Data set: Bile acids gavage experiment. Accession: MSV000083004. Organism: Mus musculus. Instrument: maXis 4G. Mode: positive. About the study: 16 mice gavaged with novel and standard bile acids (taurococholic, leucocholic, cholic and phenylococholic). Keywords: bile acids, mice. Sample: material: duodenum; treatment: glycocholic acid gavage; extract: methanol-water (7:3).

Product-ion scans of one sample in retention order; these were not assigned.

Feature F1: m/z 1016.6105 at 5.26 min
143.1147 (533)
201.1114 (593)
400.2200 (1913)
462.2648 (867)
464.2332 (527)
464.2768 (4653)
465.2806 (1106)
466.2833 (547)
470.2138 (666)
480.2777 (680)
482.2886 (2759)
483.2920 (2226)
498.2805 (1974)
500.3015 (9999)
501.3149 (2927)
502.2899 (646)
502.3133 (660)
516.2532 (640)
516.2969 (2307)
517.2759 (633)
517.3359 (1413)
520.2744 (814)
522.2921 (4619)
523.2975 (627)
544.2621 (826)
999.5976 (3047)
1000.6140 (1774)
1001.5958 (767)

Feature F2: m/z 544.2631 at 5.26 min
84.0355 (617)
91.0568 (575)
109.1011 (524)
135.1166 (947)
147.0764 (702)
149.1291 (879)
202.1020 (575)
236.0871 (668)
246.1336 (499)
271.1628 (490)
296.2071 (693)
317.2131 (608)
371.2477 (549)
384.2982 (608)
443.3309 (566)
467.3225 (490)
521.3585 (549)
528.2646 (499)
538.2621 (583)
542.2421 (558)
542.2771 (549)
544.2656 (9999)

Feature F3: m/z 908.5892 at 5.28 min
120.0838 (171)
129.1013 (321)
161.1371 (222)
200.1357 (283)
208.0646 (227)
210.0601 (186)
225.1159 (177)
227.1714 (166)
276.1750 (227)
328.1483 (177)
347.1913 (200)
353.2458 (195)
382.1988 (204)
385.1777 (247)
458.2249 (209)
462.2731 (251)
464.2818 (9999)
465.2839 (4104)
466.2863 (754)
481.2794 (238)
482.2942 (2007)
483.2965 (940)
484.2965 (168)
485.2897 (240)
500.3043 (3032)
501.3051 (610)
502.3022 (260)
544.2719 (260)

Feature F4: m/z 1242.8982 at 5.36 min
373.2750 (102)
426.3194 (1439)
427.3251 (700)
428.3220 (203)
500.3027 (115)
817.5837 (4626)
818.5892 (2275)
819.5836 (608)
820.5972 (129)
832.5845 (135)
834.6113 (9999)
835.6144 (5463)
836.5497 (135)
836.6202 (1587)
837.6191 (431)
839.5676 (633)

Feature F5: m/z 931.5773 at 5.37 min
84.0502 (204)
118.0877 (395)
243.1356 (206)
355.2646 (514)
373.2803 (451)
397.2678 (342)
427.3327 (206)
464.2751 (662)
465.2867 (374)
482.2768 (300)
483.2932 (376)
484.2643 (214)
486.2622 (563)
486.3571 (239)
501.3063 (285)
502.2987 (288)
504.2769 (1921)
505.2670 (222)
505.3061 (244)
519.2285 (227)
520.2144 (290)
520.2737 (197)
522.2868 (9999)
522.3818 (218)
523.2877 (2834)
524.2833 (932)
525.2833 (451)
526.3683 (695)

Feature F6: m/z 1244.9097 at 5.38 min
426.3210 (1405)
427.3227 (412)
817.5842 (4614)
818.5882 (2600)
819.5900 (762)
820.5960 (154)
834.6105 (9999)
835.6144 (5419)
836.6171 (1780)
837.6187 (375)
839.5656 (1433)
840.5681 (487)

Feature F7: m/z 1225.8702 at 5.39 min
355.2617 (1202)
356.2634 (305)
373.2721 (4670)
374.2753 (1274)
375.2793 (165)
391.2818 (587)
392.2853 (171)
781.5615 (285)
782.5622 (147)
799.5707 (1282)
800.5753 (634)
801.5790 (200)
817.5826 (9999)
818.5861 (5253)
819.5886 (1457)
820.5930 (201)

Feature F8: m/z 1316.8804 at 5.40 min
355.2634 (197)
373.2695 (326)
374.2724 (173)
464.2786 (1001)
465.2829 (271)
482.2902 (1816)
483.2949 (423)
484.3016 (108)
498.2831 (251)
498.3430 (257)
499.3430 (128)
500.3008 (9999)
501.3043 (2539)
502.3039 (875)
503.3018 (124)
817.5740 (466)
818.5703 (256)
908.5892 (3440)
909.5898 (2355)
910.5903 (716)
911.6067 (225)

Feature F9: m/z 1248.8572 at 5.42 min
355.2635 (344)
356.2634 (217)
373.2712 (1027)
374.2754 (734)
375.2802 (149)
391.2784 (188)
426.3196 (3733)
427.3242 (2929)
428.3268 (1176)
429.3286 (216)
431.2742 (3862)
432.2775 (831)
449.2811 (205)
800.5782 (148)
801.5801 (161)
817.5823 (1615)
818.5861 (3877)
819.5894 (3723)
820.5932 (1207)
821.5961 (202)
834.6075 (735)
835.6117 (2075)
836.6178 (1667)
837.6137 (608)
839.5648 (9999)
840.5688 (5829)
841.5710 (1675)
842.5778 (290)

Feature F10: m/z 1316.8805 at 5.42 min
373.2751 (287)
464.2818 (879)
465.2858 (433)
482.2935 (1302)
483.2987 (398)
484.2987 (103)
498.3331 (221)
499.3433 (140)
500.1985 (113)
500.3026 (9999)
501.3064 (2695)
502.3119 (731)
503.2937 (140)
817.5745 (315)
818.6085 (148)
819.6010 (105)
908.5933 (3464)
909.5946 (1859)
910.6002 (677)
911.5924 (206)

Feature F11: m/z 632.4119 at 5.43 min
165.0973 (450)
265.1647 (506)
295.1412 (545)
337.2518 (687)
355.2632 (9999)
356.2649 (1200)
373.2712 (3703)
374.1888 (529)
374.2717 (1454)
417.2489 (561)
428.2689 (735)
431.2744 (1825)
432.2788 (553)
447.2448 (798)
465.2543 (608)
475.1177 (529)
539.2497 (916)
556.2562 (592)

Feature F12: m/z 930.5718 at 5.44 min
118.0860 (341)
129.1031 (251)
373.2706 (1181)
374.2765 (348)
397.2712 (369)
431.2735 (247)
463.2512 (309)
464.2789 (1318)
465.2853 (674)
466.2821 (251)
482.2945 (341)
483.3009 (565)
486.2583 (612)
490.3024 (204)
500.2893 (445)
500.3199 (384)
501.3017 (481)
501.3406 (251)
502.3053 (434)
504.2704 (1282)
505.2798 (826)
506.2708 (286)
508.3594 (576)
519.2099 (361)
522.2841 (9999)
523.2864 (2602)
524.2838 (612)
526.3774 (421)

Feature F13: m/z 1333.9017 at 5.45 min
373.2665 (848)
426.3226 (883)
431.2779 (805)
482.2872 (1680)
483.2905 (1221)
498.2804 (1212)
500.2057 (900)
500.3032 (9999)
501.3040 (2822)
516.2474 (1100)
516.2800 (1056)
516.3156 (1385)
517.2735 (1671)
517.3221 (5600)
518.3363 (2217)
522.2850 (4814)
817.5611 (1654)
818.5734 (693)
908.5904 (5395)
909.6019 (3618)
910.5943 (1212)
924.5695 (1550)
925.5862 (1255)
930.5677 (1948)
940.1141 (727)
1280.0076 (736)
1284.5471 (753)
1298.7723 (796)

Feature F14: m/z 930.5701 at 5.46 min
86.0981 (278)
229.1224 (197)
355.2552 (391)
356.2596 (298)
373.2695 (255)
397.2697 (411)
432.2902 (215)
463.2810 (186)
464.2804 (1149)
465.2842 (948)
466.2835 (460)
482.2799 (338)
483.2959 (292)
484.2829 (235)
486.2664 (537)
487.2655 (288)
500.3031 (213)
501.3026 (610)
502.3063 (379)
504.2690 (2091)
505.2689 (519)
508.3622 (817)
522.2833 (9999)
523.2863 (3093)
524.2809 (837)
525.2956 (332)
526.3701 (215)
930.5762 (213)

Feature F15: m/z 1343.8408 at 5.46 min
86.1007 (518)
275.1916 (553)
320.1551 (518)
426.3215 (614)
431.2803 (658)
432.2797 (588)
481.2705 (579)
500.3092 (1061)
522.2869 (2439)
523.2861 (868)
524.3423 (553)
544.2889 (518)
839.5586 (9999)
840.5694 (6606)
841.5887 (895)
930.5577 (816)
930.6091 (1035)
931.5519 (1035)
933.5857 (816)
953.5471 (614)
1144.1445 (781)
1158.5892 (579)
1164.5935 (570)
1191.0984 (535)
1197.6586 (535)
1277.5472 (526)
1341.1952 (518)

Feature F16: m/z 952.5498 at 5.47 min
120.0823 (646)
129.1030 (1186)
132.1013 (1701)
243.1281 (491)
309.0937 (428)
355.2688 (485)
431.2869 (609)
451.3294 (478)
456.2585 (447)
464.2833 (1329)
465.2799 (659)
482.2937 (565)
500.3096 (547)
501.3073 (509)
523.2842 (782)
524.2845 (422)
540.2396 (478)
540.3906 (1031)
541.3842 (422)
541.4161 (441)
542.2490 (447)
543.2853 (776)
544.2703 (9999)
545.2662 (3166)
546.2806 (677)
550.3270 (422)
778.3376 (472)
921.9391 (453)

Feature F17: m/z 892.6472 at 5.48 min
120.0812 (729)
129.0977 (1055)
201.1186 (680)
208.0670 (796)
283.1982 (700)
329.2170 (729)
344.1495 (843)
355.2549 (1122)
356.2643 (1036)
376.2132 (700)
412.2503 (834)
413.2983 (2445)
431.3070 (9613)
432.2919 (1736)
432.3135 (1888)
433.3143 (882)
449.3141 (1112)
464.2802 (1955)
465.2855 (834)
482.2784 (1525)
482.3467 (1131)
483.2975 (987)
484.3604 (9999)
485.3351 (853)
485.3763 (1975)
500.3121 (1064)
501.2907 (882)
658.8091 (776)

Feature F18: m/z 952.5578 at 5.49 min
129.1019 (996)
132.1011 (567)
175.0786 (479)
185.1238 (712)
198.0304 (492)
265.1283 (511)
371.1907 (441)
373.2655 (1406)
385.2057 (448)
431.2608 (422)
464.2772 (1179)
465.2731 (782)
497.2569 (448)
504.2784 (555)
509.2747 (555)
522.2868 (1015)
523.2895 (920)
524.3461 (454)
525.3386 (479)
544.2656 (9999)
545.2684 (2314)
546.2700 (1122)
547.1453 (624)
547.2845 (637)
670.3473 (429)
702.3579 (454)
847.6515 (593)
952.5665 (548)

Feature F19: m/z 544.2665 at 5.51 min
110.0675 (422)
111.0841 (502)
132.0788 (473)
135.0002 (1339)
185.0773 (480)
193.0290 (458)
195.0921 (415)
253.1914 (575)
264.1776 (458)
287.1025 (524)
315.0987 (575)
338.2539 (451)
355.2667 (604)
390.1505 (480)
408.1714 (422)
426.1834 (1019)
427.2051 (735)
444.1900 (524)
453.2652 (844)
464.2827 (655)
471.2753 (451)
486.2782 (458)
490.3268 (495)
499.6716 (480)
513.2029 (706)
517.2161 (466)
524.2277 (495)
544.2642 (9999)

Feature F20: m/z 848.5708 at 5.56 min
119.0517 (641)
136.0748 (952)
161.1273 (667)
227.1195 (605)
229.1511 (916)
230.1672 (641)
245.0898 (551)
249.1564 (676)
284.1649 (587)
285.1526 (765)
292.1217 (676)
323.2092 (578)
337.1321 (659)
337.2715 (569)
367.2423 (8568)
368.2465 (1842)
409.2545 (596)
457.9820 (623)
464.2895 (667)
482.3302 (623)
491.2361 (623)
504.3121 (9999)
505.3030 (987)
507.3078 (551)
544.2662 (818)
598.8249 (667)
619.3112 (551)
808.0057 (836)

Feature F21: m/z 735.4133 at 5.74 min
86.0973 (1241)
157.0644 (2035)
184.0712 (9999)
189.0844 (1293)
207.0937 (1551)
226.0775 (664)
244.0958 (1078)
245.0996 (810)
251.1661 (621)
258.1018 (784)
268.2260 (2854)
294.1195 (931)
337.2612 (690)
355.2508 (673)
391.2314 (853)
396.2745 (698)
406.2635 (1551)
424.2687 (2086)
437.2972 (638)
442.3007 (681)
493.2978 (673)
494.3146 (673)
511.3125 (1396)
570.3491 (750)
663.2302 (690)
699.3812 (759)
700.3976 (673)
726.8903 (629)

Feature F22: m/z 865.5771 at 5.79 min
93.0735 (167)
136.0746 (233)
159.0940 (220)
172.0710 (160)
189.0783 (162)
197.1327 (246)
210.1133 (152)
235.1442 (149)
243.1130 (157)
254.1526 (215)
366.1281 (165)
368.2597 (220)
372.2575 (172)
403.2825 (317)
404.2925 (172)
443.2746 (9999)
443.3459 (172)
444.2797 (1839)
445.2906 (7719)
446.2968 (1324)
447.2923 (243)
448.2445 (170)
461.2866 (2839)
462.2920 (583)
463.2891 (243)
475.2668 (157)
498.2613 (175)
569.8238 (160)

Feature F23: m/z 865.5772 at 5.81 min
163.0846 (187)
183.1487 (207)
198.1261 (187)
201.0567 (199)
251.1669 (196)
263.1323 (202)
266.1547 (207)
267.1309 (193)
313.1391 (184)
314.1803 (196)
344.1967 (193)
386.2611 (204)
389.1665 (219)
391.2123 (187)
422.2862 (190)
438.2050 (363)
439.2142 (204)
443.2749 (9999)
444.2387 (608)
444.2775 (3254)
445.0328 (297)
445.2167 (262)
445.2919 (7787)
446.2927 (1701)
461.2880 (2411)
462.2845 (325)
502.2253 (184)
646.2103 (204)

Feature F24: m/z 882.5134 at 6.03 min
104.1082 (1754)
134.9972 (147)
167.0807 (140)
184.0732 (1726)
185.0764 (194)
185.1311 (205)
185.1595 (140)
187.1000 (153)
293.1182 (140)
296.1968 (138)
299.2104 (134)
353.2457 (140)
432.2206 (145)
437.1874 (296)
438.1874 (156)
445.2833 (356)
446.2976 (285)
450.2982 (828)
451.3105 (197)
468.1058 (177)
468.3071 (9999)
469.3107 (2018)
470.3111 (845)
481.2101 (186)
490.2992 (389)
498.2690 (166)
540.2905 (177)
565.2975 (168)

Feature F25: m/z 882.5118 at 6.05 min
104.1084 (2066)
105.1140 (817)
125.0017 (310)
129.1153 (340)
135.0029 (507)
146.9881 (325)
159.0929 (315)
184.0729 (1752)
227.1812 (325)
242.1899 (320)
293.0953 (369)
294.0741 (330)
437.1898 (586)
438.1975 (330)
445.2814 (453)
468.2396 (699)
468.3063 (9999)
469.3093 (2475)
470.3033 (325)
471.2958 (482)
490.2928 (551)
501.2333 (325)
505.2213 (418)
540.3122 (374)
565.3045 (418)
681.3213 (394)
693.0964 (335)
738.3853 (315)

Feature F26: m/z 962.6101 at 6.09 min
104.1074 (983)
184.0717 (543)
481.2290 (1083)
482.2313 (208)
518.3177 (131)
540.3019 (9999)
541.3062 (2927)
542.3156 (868)
543.3228 (153)

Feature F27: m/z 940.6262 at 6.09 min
104.1080 (283)
146.9804 (100)
184.0719 (1073)
445.2959 (111)
457.2301 (278)
500.3142 (301)
501.3118 (110)
516.3046 (2242)
517.3070 (622)
518.3234 (9999)
519.3282 (2464)
520.3298 (392)
522.2527 (105)

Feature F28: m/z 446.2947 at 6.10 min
102.0399 (393)
107.0839 (387)
109.0697 (412)
120.0869 (368)
156.1084 (368)
162.1354 (412)
165.0565 (419)
167.1174 (374)
169.1067 (577)
173.1381 (425)
183.1182 (691)
185.1319 (368)
188.1541 (400)
195.0953 (419)
201.1344 (406)
210.2307 (539)
215.1724 (419)
217.1216 (482)
249.1650 (393)
265.1927 (368)
303.1590 (387)
369.2791 (400)
416.2344 (400)
446.2942 (9999)

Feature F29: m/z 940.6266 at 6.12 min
104.1071 (478)
184.0733 (1156)
335.2574 (100)
445.2914 (125)
457.2291 (296)
500.3093 (367)
516.3046 (2018)
517.3071 (498)
518.3223 (9999)
519.3254 (3154)
520.3291 (500)

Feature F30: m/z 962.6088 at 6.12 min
104.1081 (1096)
184.0717 (803)
481.2310 (1174)
482.2320 (183)
524.3167 (123)
540.3023 (9999)
541.3082 (2912)
542.2584 (123)
542.3185 (3349)
543.3241 (791)
544.3272 (177)

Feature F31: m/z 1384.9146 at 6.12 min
540.3046 (9999)
541.3083 (2925)
542.3203 (1003)
543.3133 (131)
543.3444 (114)
962.6174 (285)
963.6135 (201)

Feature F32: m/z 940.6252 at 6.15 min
104.1086 (1154)
105.1109 (212)
184.0730 (442)
457.2287 (1044)
458.2310 (200)
494.3199 (248)
500.3081 (102)
516.3054 (9999)
517.3067 (2719)
518.3209 (4550)
519.3259 (1174)
520.3277 (208)

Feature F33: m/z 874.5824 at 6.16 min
110.0784 (293)
200.0473 (352)
215.1589 (336)
216.0657 (281)
280.2622 (435)
297.1566 (356)
311.2546 (6103)
312.2639 (1198)
369.2729 (676)
391.2202 (672)
434.2177 (411)
434.2682 (2483)
435.2586 (340)
443.3144 (289)
452.2172 (376)
452.2740 (9999)
453.2334 (300)
453.2819 (2333)
454.2956 (312)
454.3309 (692)
455.3352 (423)
457.2319 (463)
458.2409 (490)
476.3195 (364)
516.2999 (3254)
517.3234 (403)
540.2979 (403)
852.5855 (368)

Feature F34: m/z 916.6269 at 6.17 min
104.1080 (647)
184.0722 (1037)
476.3069 (416)
494.2008 (115)
494.3220 (9999)
495.3251 (2544)
496.3254 (515)
497.3278 (143)
516.3018 (180)
517.3058 (102)

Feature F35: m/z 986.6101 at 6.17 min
104.1087 (912)
184.0733 (1051)
457.2338 (134)
476.3105 (306)
494.2175 (146)
494.3224 (9999)
495.3254 (1941)
496.3306 (388)
508.3388 (212)
516.3075 (582)
517.3120 (123)
540.3074 (164)
564.3047 (747)
565.3077 (234)
597.4203 (278)

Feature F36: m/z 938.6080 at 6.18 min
104.1075 (829)
457.2292 (1184)
458.2356 (248)
516.3027 (9999)
517.3064 (2583)
518.3151 (728)
519.3265 (102)

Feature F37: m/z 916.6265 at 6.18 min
104.1071 (740)
184.0721 (1343)
476.3134 (232)
477.3169 (101)
494.3223 (9999)
495.3279 (2191)
496.3322 (312)
497.3324 (101)
516.3042 (417)
517.3092 (151)

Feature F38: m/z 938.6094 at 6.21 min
104.1070 (1338)
184.0813 (135)
457.2290 (1332)
458.2320 (203)
494.3173 (150)
516.3044 (9999)
517.3096 (3115)
518.3138 (545)

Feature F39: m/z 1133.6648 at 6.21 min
104.1077 (400)
171.1109 (154)
184.0728 (340)
185.0732 (148)
476.3050 (240)
494.2585 (372)
494.3213 (9999)
495.2250 (121)
495.3244 (2358)
496.3261 (488)
516.2199 (124)
516.3021 (1002)
616.2220 (147)
710.3022 (156)

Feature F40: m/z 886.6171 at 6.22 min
104.1079 (571)
184.0731 (1305)
185.0770 (234)
374.1883 (111)
457.2317 (276)
458.2209 (129)
476.3172 (343)
487.3282 (105)
494.3226 (9999)
495.3298 (1771)
496.3231 (409)
498.2493 (169)
516.3060 (1427)
517.3046 (396)
665.3240 (109)

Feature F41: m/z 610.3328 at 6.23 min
104.1089 (464)
110.0670 (767)
122.0621 (433)
123.1144 (437)
133.1028 (576)
140.0693 (384)
158.0854 (1302)
176.0894 (669)
184.0730 (879)
192.1746 (321)
220.0367 (727)
221.0419 (393)
227.1734 (339)
244.1367 (330)
263.2349 (415)
269.1539 (330)
293.1068 (317)
294.0712 (678)
322.1772 (330)
337.2725 (9999)
338.2747 (1709)
341.1187 (317)
399.3183 (464)
400.3186 (406)
462.2633 (352)
501.2351 (321)
556.3071 (879)
557.3008 (352)

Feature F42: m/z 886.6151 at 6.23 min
104.1079 (1544)
184.0710 (1789)
271.1840 (168)
311.2484 (193)
312.1287 (196)
337.2650 (334)
370.1510 (168)
415.2799 (199)
457.2282 (605)
458.2397 (235)
462.2550 (232)
476.3052 (555)
482.2512 (157)
494.3224 (9999)
495.3256 (2469)
496.3241 (434)
500.2259 (166)
516.3069 (1789)
517.2994 (572)
517.3805 (191)
718.0559 (224)

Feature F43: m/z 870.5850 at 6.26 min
104.1017 (327)
135.1152 (238)
146.0873 (204)
159.0753 (196)
183.0982 (292)
184.0697 (443)
216.0622 (207)
245.2250 (196)
288.0917 (165)
306.2840 (349)
321.3661 (176)
337.2713 (9999)
338.2759 (2143)
339.2748 (318)
458.2382 (250)
463.2632 (170)
478.2892 (1985)
479.2923 (636)
480.2733 (190)
481.1601 (250)
516.2976 (272)
542.3069 (190)
588.2766 (162)

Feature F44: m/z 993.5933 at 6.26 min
104.1078 (1753)
146.0895 (342)
148.0793 (333)
184.0744 (5126)
221.1369 (338)
337.2685 (1681)
338.2756 (680)
457.1884 (461)
457.2263 (539)
478.2880 (1082)
479.2867 (662)
494.3215 (4780)
495.3313 (1671)
496.3371 (438)
500.2765 (1027)
516.2015 (429)
516.2360 (416)
516.3060 (9999)
517.3023 (2009)
518.3210 (2064)
519.3216 (603)
520.3390 (6078)
521.3490 (584)
522.2532 (516)
524.2693 (470)
542.2419 (333)
542.3200 (1521)
543.3203 (840)

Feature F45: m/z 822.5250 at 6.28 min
104.1080 (174)
146.9812 (1099)
184.0742 (213)
337.2716 (341)
359.2674 (131)
483.1812 (154)
483.2447 (4157)
484.2463 (1148)
485.2503 (112)
520.3457 (124)
542.3180 (9999)
543.3233 (2739)
544.3246 (434)

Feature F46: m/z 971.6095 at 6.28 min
104.1092 (1017)
105.1109 (202)
141.1031 (228)
184.0730 (3962)
185.0757 (259)
277.1735 (205)
379.2065 (214)
476.3212 (470)
477.3104 (302)
482.2878 (342)
482.3255 (322)
483.2499 (328)
494.3228 (9999)
495.3228 (2844)
496.2016 (177)
496.3212 (388)
500.2510 (185)
504.3143 (311)
520.3398 (3242)
521.3365 (587)
522.3373 (188)
542.3272 (676)
543.3232 (165)

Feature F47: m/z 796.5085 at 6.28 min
99.0632 (432)
99.0815 (393)
104.1102 (1603)
105.1082 (370)
146.9819 (1041)
174.1390 (307)
184.0737 (9999)
185.0760 (701)
186.0799 (609)
204.0881 (326)
240.0944 (532)
306.0250 (326)
330.1187 (432)
337.2734 (633)
339.9377 (326)
457.2333 (720)
469.2106 (298)
483.2479 (1929)
484.2527 (701)
494.3123 (355)
502.3214 (485)
516.3060 (1285)
517.3051 (710)
518.3107 (336)
520.3331 (1152)
542.3175 (2600)
543.3207 (984)
546.2477 (331)

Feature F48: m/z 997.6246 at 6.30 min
104.1072 (293)
184.0727 (7695)
185.0749 (467)
482.3217 (1338)
483.3233 (101)
494.3208 (550)
495.3261 (133)
502.3315 (195)
520.3378 (9999)
521.3417 (2654)
522.3448 (411)
542.3130 (171)

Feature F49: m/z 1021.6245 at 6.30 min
104.1069 (180)
184.0730 (6284)
185.0751 (348)
482.3205 (209)
483.2466 (167)
494.3202 (267)
502.3253 (194)
504.3055 (434)
520.3387 (9999)
521.3419 (2903)
522.3468 (443)
524.2744 (108)
542.3207 (1426)
543.3249 (369)
544.3367 (1260)
545.3464 (374)
546.3406 (100)

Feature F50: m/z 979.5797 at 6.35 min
184.0726 (677)
216.0612 (475)
287.2348 (197)
306.2790 (259)
330.2772 (224)
337.2726 (2447)
338.2771 (694)
361.2723 (5825)
362.2775 (1540)
363.2895 (220)
457.2279 (562)
460.2775 (1050)
461.2831 (282)
478.2914 (7553)
479.2942 (1570)
480.2964 (400)
482.3156 (353)
484.2783 (1189)
485.2821 (360)
500.2726 (5380)
501.2761 (1584)
502.2906 (9999)
503.2963 (2330)
504.2983 (875)
542.3191 (585)
543.3237 (202)
544.3334 (359)
566.3160 (226)

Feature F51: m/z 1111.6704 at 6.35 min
184.0724 (9999)
185.0726 (581)
198.0861 (537)
478.2910 (537)
494.3162 (479)
520.3402 (1192)
521.3575 (362)
531.2407 (388)
542.3199 (2088)
543.3215 (806)
544.3376 (5205)
545.3449 (1885)
566.3203 (3593)
567.2839 (362)
567.3200 (800)
568.3391 (4519)
569.3450 (1533)
580.3073 (757)
586.3270 (321)
590.3263 (923)
591.3232 (558)
610.3271 (839)
616.3367 (768)
634.3293 (1107)
635.3348 (523)
638.3350 (1788)
1109.6488 (1113)
1111.6760 (2885)
